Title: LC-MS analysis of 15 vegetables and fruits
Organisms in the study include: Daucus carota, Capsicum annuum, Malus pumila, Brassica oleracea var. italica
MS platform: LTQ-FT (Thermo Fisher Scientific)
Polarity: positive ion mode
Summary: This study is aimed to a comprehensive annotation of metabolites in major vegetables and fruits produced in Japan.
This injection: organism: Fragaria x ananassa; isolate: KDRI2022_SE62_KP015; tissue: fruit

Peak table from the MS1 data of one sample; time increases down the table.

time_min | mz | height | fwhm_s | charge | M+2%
9.76 | 539.934 | 1.1e5 | 28 | - | -
9.76 | 194.059 | 1.0e5 | 46 | - | -
9.76 | 146.029 | 9.8e4 | 25 | - | -
9.88 | 192.062 | 6.9e5 | 43 | - | -
9.88 | 673.219 | 4.6e5 | 38 | - | -
9.88 | 197.040 | 3.3e5 | 46 | - | -
9.88 | 151.035 | 2.6e5 | 39 | - | -
9.88 | 423.955 | 2.5e5 | 39 | - | -
9.88 | 615.793 | 1.9e5 | 42 | - | -
9.88 | 424.954 | 1.6e5 | 32 | - | -
9.88 | 839.159 | 1.4e5 | 28 | - | -
9.88 | 562.952 | 1.4e5 | 48 | - | -
9.88 | 441.930 | 1.4e5 | 35 | - | -
9.88 | 751.772 | 1.1e5 | 48 | - | -
9.88 | 467.926 | 9.1e4 | 32 | - | -
9.94 | 614.740 | 5.0e5 | 39 | - | -
9.94 | 962.246 | 2.3e5 | 32 | - | -
9.94 | 439.933 | 2.2e5 | 35 | - | -
9.94 | 610.566 | 2.1e5 | 42 | - | -
9.94 | 959.672 | 1.7e5 | 39 | - | -
9.94 | 234.961 | 1.6e5 | 32 | - | -
9.94 | 553.910 | 1.5e5 | 43 | - | -
9.94 | 537.935 | 9.7e4 | 35 | - | -
10.00 | 265.015 | 1.6e6 | 43 | 1 | 23
10.00 | 280.993 | 1.2e6 | 35 | 1 | 14
10.00 | 241.999 | 6.4e5 | 39 | 1 | 29
10.00 | 677.023 | 6.0e5 | 42 | - | -
10.00 | 750.203 | 4.5e5 | 38 | - | -
10.00 | 612.646 | 4.0e5 | 42 | - | -
10.00 | 843.097 | 4.0e5 | 42 | - | -
10.00 | 747.088 | 3.4e5 | 35 | - | -
10.00 | 671.961 | 3.1e5 | 42 | - | -
10.00 | 674.482 | 3.0e5 | 39 | - | -
10.00 | 169.046 | 2.4e5 | 39 | - | -
10.00 | 967.431 | 2.0e5 | 20 | - | -
10.00 | 394.972 | 1.7e5 | 42 | - | -
10.00 | 425.952 | 1.5e5 | 43 | - | -
10.00 | 846.065 | 1.5e5 | 42 | 1 | -
10.00 | 371.957 | 1.3e5 | 25 | - | -
10.00 | 670.712 | 1.3e5 | 44 | - | -
